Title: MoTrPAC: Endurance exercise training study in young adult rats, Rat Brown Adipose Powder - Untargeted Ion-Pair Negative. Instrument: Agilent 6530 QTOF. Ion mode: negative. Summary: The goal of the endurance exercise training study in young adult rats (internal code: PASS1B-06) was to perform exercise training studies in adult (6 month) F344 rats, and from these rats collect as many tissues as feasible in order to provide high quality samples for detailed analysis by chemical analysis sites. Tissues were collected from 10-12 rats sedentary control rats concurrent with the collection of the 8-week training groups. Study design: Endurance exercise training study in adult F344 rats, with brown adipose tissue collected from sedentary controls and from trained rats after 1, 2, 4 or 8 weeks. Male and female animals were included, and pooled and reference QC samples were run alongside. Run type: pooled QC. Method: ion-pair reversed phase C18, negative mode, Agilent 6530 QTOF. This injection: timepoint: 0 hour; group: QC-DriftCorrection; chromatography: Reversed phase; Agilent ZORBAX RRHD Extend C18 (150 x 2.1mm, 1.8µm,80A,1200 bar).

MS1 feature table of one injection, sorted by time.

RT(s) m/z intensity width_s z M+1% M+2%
551 218.969 2.2e3 6 - - -
551 232.011 2.1e3 11 - - -
552 1149.212 3.9e3 4 - - -
552 1073.152 2.9e3 10 - - -
552 938.177 2.8e3 7 2 66 -
552 1043.695 2.7e3 8 2 97 -
552 1149.714 2.4e3 8 - - -
553 923.102 7.0e3 8 1 32 -
553 519.041 4.9e3 8 - - -
553 1045.171 4.5e3 7 2 72 -
553 1185.240 3.2e3 7 1 38 -
553 1151.192 3.2e3 6 - - -
553 979.162 2.2e3 13 - - -
553 694.056 2.0e3 7 - - -
554 1194.864 6.1e3 5 3 136 -
554 341.085 5.5e3 6 - - -
554 120.981 4.1e3 8 - - -
554 1124.517 3.6e3 5 1 40 -
554 1124.852 3.4e3 5 - - -
554 483.021 2.9e3 6 - - -
554 730.077 2.9e3 9 - - -
554 883.116 2.7e3 5 - - -
554 988.635 2.5e3 4 2 64 -
554 304.061 2.2e3 9 - - -
554 974.206 2.0e3 6 - - -
554 940.152 2.0e3 5 - - -
554 1196.196 2.0e3 6 - - -
554 1151.690 2.0e3 5 - - -
555 629.136 7.5e3 7 1 21 -
555 939.654 4.3e3 6 - - -
555 308.005 4.2e3 9 - - -
555 536.068 4.1e3 7 1 27 -
555 564.064 3.1e3 8 - - -
555 309.954 3.1e3 10 - - -
555 1125.186 2.5e3 4 - - -
555 1134.139 2.4e3 7 1 32 -
555 387.971 2.3e3 7 - - -
555 158.926 2.2e3 6 - - -
556 399.047 9.5e3 5 1 12 -
556 960.147 8.6e3 7 - - -
556 854.128 7.1e3 7 2 53 -
556 1181.672 6.7e3 8 1 36 -
556 1092.120 6.6e3 9 1 46 -
556 970.636 6.1e3 5 1 19 -
556 311.977 5.7e3 11 - - -
556 1076.657 4.5e3 4 1 21 -
556 1182.174 3.8e3 9 - - -
556 971.138 3.5e3 5 - - -
556 198.918 2.2e3 9 - - -
556 967.628 2.2e3 6 - - -
556 1178.666 2.2e3 8 - - -
557 881.086 5.8e3 10 1 33 -
557 670.050 5.5e3 10 1 24 -
557 523.013 5.4e3 6 1 16 -
557 768.127 3.8e3 10 1 37 -
557 295.007 3.1e3 8 - - -
557 1087.147 2.9e3 4 - - -
557 1192.663 2.3e3 8 1 59 -
557 734.047 1.9e3 6 - - -
558 1120.116 5.3e3 5 - - -
558 557.092 4.8e3 13 - - -
558 163.937 4.3e3 6 - - -
558 181.948 2.6e3 12 - - -
558 506.042 2.6e3 7 - - -
559 676.064 9.3e3 6 1 15 -
559 1057.191 8.6e3 5 - - -
559 909.083 3.9e3 4 - - -
559 903.066 2.8e3 7 - - -
559 322.044 2.7e3 5 - - -
559 761.041 2.6e3 4 - - -
560 846.157 9.3e3 4 1 34 -
560 1026.140 4.5e3 5 - - -
560 635.122 4.1e3 5 1 26 -
560 1079.172 3.3e3 4 - - -
560 1070.103 2.7e3 4 - - -
561 837.089 7.6e3 4 1 34 -
561 698.118 7.0e3 5 - - -
561 1009.102 5.4e3 4 1 37 -
561 987.119 4.6e3 5 1 37 -
561 1048.122 4.5e3 5 1 34 90
561 820.048 4.3e3 5 - - -
561 689.048 3.6e3 4 - - -
561 626.052 3.3e3 6 - - -
561 1031.082 3.0e3 5 - - -
561 1198.151 2.1e3 4 - - -
562 622.069 6.0e3 6 1 24 -
562 1170.124 5.1e3 5 1 41 -
562 643.117 3.7e3 6 1 35 -
562 672.007 3.4e3 8 1 45 -
562 1179.196 3.1e3 4 - - -
562 1192.104 2.4e3 4 - - -
563 1153.087 4.7e3 5 1 33 17
563 1028.146 3.7e3 7 1 37 -
563 289.018 2.9e3 4 - - -
563 1072.111 2.3e3 9 - - -
564 133.014 5.2e3 6 - - -
565 706.001 4.4e3 7 - - -
565 953.137 2.8e3 7 - - -
565 650.030 2.2e3 9 - - -
565 762.075 1.9e3 4 - - -
